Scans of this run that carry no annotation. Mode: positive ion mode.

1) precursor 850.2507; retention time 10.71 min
strong (>30%): 73.046 281.052 282.051 341.018 342.019 343.014 355.071 356.070
medium (5-30%): 147.065 184.073 207.034 221.084 224.060 239.242 267.001 267.998 324.991 327.961 339.040 357.068 358.073 372.103 429.092 430.089 431.081
weak (<5%): 268.999 275.196 597.445

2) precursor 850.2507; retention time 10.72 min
strong (>30%): 281.049 341.018 355.068
medium (5-30%): 73.047 148.064 181.081 200.152 205.192 207.029 221.079 267.000 268.002 282.051 327.961 330.880 342.021 356.071 357.072 372.104 395.237 429.092
weak (<5%): 344.015 428.207 552.538

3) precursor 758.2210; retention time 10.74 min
strong (>30%): 281.052 343.332 429.087 431.084 503.106 504.112 726.601
medium (5-30%): 184.072 221.091 223.060 282.045 342.010 351.297 355.071 357.051 405.413 415.038 417.033 430.083 430.125 433.102 506.110 563.068 694.303 758.218

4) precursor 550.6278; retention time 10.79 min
strong (>30%): 550.623
medium (5-30%): 111.116 165.086 239.239 368.325
weak (<5%): 287.180

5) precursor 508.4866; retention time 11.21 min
strong (>30%): 57.071 62.991 83.085 284.238 508.486
medium (5-30%): 66.060 93.065 267.275 282.278 430.734

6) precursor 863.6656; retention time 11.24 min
strong (>30%): 383.157 863.671
medium (5-30%): 109.063 677.480 849.688
weak (<5%): 810.579

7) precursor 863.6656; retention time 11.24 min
strong (>30%): 67.056 109.064 201.160 287.161 291.211 297.183 313.174 335.255 583.427 863.676
medium (5-30%): 135.120 196.120 355.224 369.225 494.393 549.489 607.409 612.494 627.506
weak (<5%): 81.071

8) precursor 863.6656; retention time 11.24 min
strong (>30%): 57.069 59.049 81.071 143.087 215.177 236.149
medium (5-30%): 160.122 209.131 239.231 294.172 505.339

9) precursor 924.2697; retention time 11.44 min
strong (>30%): 355.070 371.100 445.119 447.117
medium (5-30%): 73.046 97.063 133.012 141.127 223.078 281.054 282.049 357.068 358.066 372.106 389.111 429.086 430.091 431.085 446.117 505.104 520.140 522.156 908.696
weak (<5%): 503.105 774.317 891.245

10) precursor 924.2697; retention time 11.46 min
strong (>30%): 73.047 281.049 341.016 342.016 355.070 356.073
medium (5-30%): 71.084 74.051 75.044 147.067 221.082 223.068 253.196 266.999 267.997 282.050 343.017 357.062 367.240 371.100 373.097 401.985 415.034 416.034 429.094 431.087 445.119 447.107

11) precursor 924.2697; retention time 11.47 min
strong (>30%): 355.069 356.071 357.070 371.102 372.105 429.088 445.120
medium (5-30%): 74.097 221.081 223.062 225.059 281.051 282.056 297.082 298.083 358.066 369.120 373.095 430.089 431.085 432.077 446.120 447.117 503.099 519.141 579.122 643.477 890.237

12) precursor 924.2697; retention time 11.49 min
strong (>30%): 221.083 355.068 371.100 373.101 445.118 446.120
medium (5-30%): 73.046 99.080 161.096 281.052 282.055 356.070 357.061 372.102 415.184 429.087 429.106 430.092 520.137 521.136 577.123 621.489 627.421 669.538 701.488 890.249 891.244 893.666

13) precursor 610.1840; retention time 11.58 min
strong (>30%): 355.069 356.071 357.065
medium (5-30%): 73.046 99.060 148.064 221.085 266.997 281.049 282.050 489.048 490.053 610.182
weak (<5%): 223.083 283.050 358.066 359.068 371.099 402.981 595.519

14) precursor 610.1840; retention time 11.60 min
strong (>30%): 355.070 356.072 357.069
medium (5-30%): 111.113 221.086 222.084 266.999 281.051 282.050 283.047 284.046 358.068 415.035 491.049 610.184
weak (<5%): 147.063 326.970

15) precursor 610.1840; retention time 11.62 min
strong (>30%): 73.046 221.084 281.050 355.069 356.070 357.066
medium (5-30%): 147.064 149.063 205.048 222.079 223.080 266.998 267.994 282.047 283.047 295.107 326.307 358.069 372.103 402.986 415.261 415.993 417.032 489.056 490.050 492.054 577.127 610.187

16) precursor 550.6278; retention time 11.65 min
strong (>30%): 57.069 81.069 550.623
medium (5-30%): 82.075 129.072 486.361

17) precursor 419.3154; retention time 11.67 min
strong (>30%): 55.055 57.070 71.085 85.100 149.026 211.201

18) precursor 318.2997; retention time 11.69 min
strong (>30%): 256.260 318.301

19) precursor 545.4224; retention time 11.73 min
strong (>30%): 83.085 545.421
medium (5-30%): 166.122 197.134 327.199

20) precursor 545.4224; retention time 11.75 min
strong (>30%): 145.102 327.192 545.417
medium (5-30%): 191.140 344.338 529.520

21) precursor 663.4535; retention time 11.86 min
strong (>30%): 57.070 439.202 495.265
medium (5-30%): 111.116 327.073 353.244 383.141 384.144 440.210 441.211 470.358 496.272 543.381 551.323 552.328 553.334 607.509

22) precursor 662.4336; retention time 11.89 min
strong (>30%): 495.266 551.327 607.387 608.393
medium (5-30%): 57.069 309.182 383.137 496.270 552.329 609.399

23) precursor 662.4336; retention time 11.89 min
strong (>30%): 439.203 495.266 496.269
medium (5-30%): 57.070 383.140 440.206 497.274 551.326 552.333
weak (<5%): 384.145 607.383

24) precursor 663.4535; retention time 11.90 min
strong (>30%): 439.202 495.264 496.270
medium (5-30%): 57.070 327.077 383.139 440.205 497.273 551.323 552.331
weak (<5%): 498.269

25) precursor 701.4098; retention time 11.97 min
strong (>30%): 95.084 153.138 370.254 551.463
medium (5-30%): 95.105

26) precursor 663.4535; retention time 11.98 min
strong (>30%): 439.204 440.207 495.265 496.268
medium (5-30%): 57.070 383.140 384.145 497.271 551.330 552.325

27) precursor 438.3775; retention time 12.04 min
strong (>30%): 111.091
medium (5-30%): 277.807

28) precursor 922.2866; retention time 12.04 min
strong (>30%): 281.049 341.020 355.068 356.071
medium (5-30%): 137.062 147.066 148.063 205.158 223.061 261.159 269.005 275.149 282.056 283.045 285.048 343.019 347.175 357.074 371.101 407.131 415.036 429.089 430.085 504.110 567.323 782.600 905.693 907.597

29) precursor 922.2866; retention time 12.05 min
strong (>30%): 73.046 266.999 281.051 341.021
medium (5-30%): 150.045 207.031 267.995 281.185 282.047 340.301 355.067 356.072 400.323 415.033 462.327 587.555 907.734
weak (<5%): 208.039

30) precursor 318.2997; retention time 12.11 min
strong (>30%): 57.070 242.192 318.302
medium (5-30%): 199.130

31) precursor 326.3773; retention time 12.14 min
strong (>30%): 83.084 326.377

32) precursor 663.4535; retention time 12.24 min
strong (>30%): 551.328 607.388 663.446
medium (5-30%): 269.244 495.263 551.151 552.326 608.399 610.389

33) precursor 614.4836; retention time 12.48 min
strong (>30%): 133.084 288.236
medium (5-30%): 133.108 201.254

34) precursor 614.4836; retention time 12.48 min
strong (>30%): 180.137 252.177 264.269
medium (5-30%): 85.103 95.087

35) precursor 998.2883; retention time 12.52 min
strong (>30%): 355.068 371.103 372.104 373.102 429.082 445.117 998.285
medium (5-30%): 97.100 221.080 223.064 281.047 297.076 356.066 357.074 390.196 431.087 433.083 446.124 446.237 447.115 504.105 519.137 564.084 669.171 686.843 755.578 965.255 981.682

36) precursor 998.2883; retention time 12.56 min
strong (>30%): 355.070 356.073
medium (5-30%): 73.046 74.046 147.064 221.081 231.127 266.998 281.050 282.049 283.054 341.016 342.017 343.014 357.065 359.063 371.102 372.099 399.154 429.087 430.086 432.087 446.116
weak (<5%): 344.017 358.063 896.671

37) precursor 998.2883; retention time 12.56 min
strong (>30%): 73.047 341.017
medium (5-30%): 71.049 74.045 147.065 148.064 171.113 197.078 222.983 223.066 248.986 267.000 267.997 268.996 281.049 283.046 324.982 342.022 343.021 355.067 356.068 357.068
weak (<5%): 207.031 344.022

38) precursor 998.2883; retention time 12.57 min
strong (>30%): 281.049 371.102 372.100 429.092 445.119 446.123 503.103 965.251
medium (5-30%): 137.095 195.120 224.064 283.051 297.088 355.074 355.226 357.065 373.098 430.085 431.083 447.126 447.143 504.103 519.145 593.150 637.514 697.481 964.235 998.282

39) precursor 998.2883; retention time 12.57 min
strong (>30%): 281.050 341.018 355.069 356.072 429.085
medium (5-30%): 73.047 148.067 187.093 215.179 223.060 224.068 225.059 266.997 267.997 268.994 297.082 298.082 299.080 326.986 342.019 343.010 357.070 371.099 372.103 373.100 415.040 430.087 504.114

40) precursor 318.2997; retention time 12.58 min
strong (>30%): 256.262 318.297
medium (5-30%): 301.290

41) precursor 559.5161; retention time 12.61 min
strong (>30%): 559.521
medium (5-30%): 205.192 544.449
weak (<5%): 205.242

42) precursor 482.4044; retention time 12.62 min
strong (>30%): 81.071 84.089 108.078 111.079 144.090 209.114 244.261
medium (5-30%): 72.089 216.183 225.868 277.807 323.813

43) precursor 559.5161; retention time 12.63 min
strong (>30%): 559.516
medium (5-30%): 99.115

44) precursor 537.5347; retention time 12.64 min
strong (>30%): 281.294 283.284 299.307 537.531
medium (5-30%): 89.058 97.100 133.087 177.110 282.280 282.297 300.312 327.206 328.336 494.382 499.399
weak (<5%): 282.719

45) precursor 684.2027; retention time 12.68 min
strong (>30%): 73.046 147.065 221.084 341.017 342.019
medium (5-30%): 75.043 148.065 207.031 222.085 266.997 268.995 281.051 282.053 326.983 343.015 355.072 400.984
weak (<5%): 74.047 89.060 223.081 267.997 325.982 401.983 429.084

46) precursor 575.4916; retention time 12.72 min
strong (>30%): 215.091 575.495

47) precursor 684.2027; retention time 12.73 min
strong (>30%): 73.047 147.065 341.018
medium (5-30%): 74.047 148.067 207.031 221.085 222.086 266.999 281.050 324.984 342.019 343.016 355.069 356.071 400.984
weak (<5%): 401.983

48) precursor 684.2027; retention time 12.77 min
strong (>30%): 221.083 355.069 429.089 430.089 431.086 684.202
medium (5-30%): 73.046 89.060 147.064 149.060 207.033 208.035 222.085 223.081 281.050 282.051 283.046 295.098 341.020 342.016 343.011 356.069 357.062 415.036 432.084 476.002
weak (<5%): 314.089 489.055

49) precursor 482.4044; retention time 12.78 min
strong (>30%): 89.060
medium (5-30%): 177.110 179.114 283.174 369.198 444.802

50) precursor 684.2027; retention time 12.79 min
strong (>30%): 73.045 341.018 355.070 429.088 430.088 431.085
medium (5-30%): 74.048 134.090 147.063 207.031 221.088 222.083 281.049 282.049 342.022 356.067 357.067 396.369 400.978 405.332 432.090 456.338 667.486 684.201
weak (<5%): 255.233 489.051

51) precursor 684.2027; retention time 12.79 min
strong (>30%): 73.046 147.064 221.084 341.016
medium (5-30%): 74.048 85.028 97.099 148.063 149.043 207.033 208.030 222.083 267.001 281.049 282.048 325.989 342.015 343.014 355.070 359.033 399.010 401.983 429.085 460.960 555.417
weak (<5%): 73.963 284.266

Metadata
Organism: Tunicata
Mass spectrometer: 6545 Q-TOF LC/MS
Preparation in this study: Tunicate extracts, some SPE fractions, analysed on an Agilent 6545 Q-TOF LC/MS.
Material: tunicate
Method: Agilent 6545 Q-TOF LC/MS
Title: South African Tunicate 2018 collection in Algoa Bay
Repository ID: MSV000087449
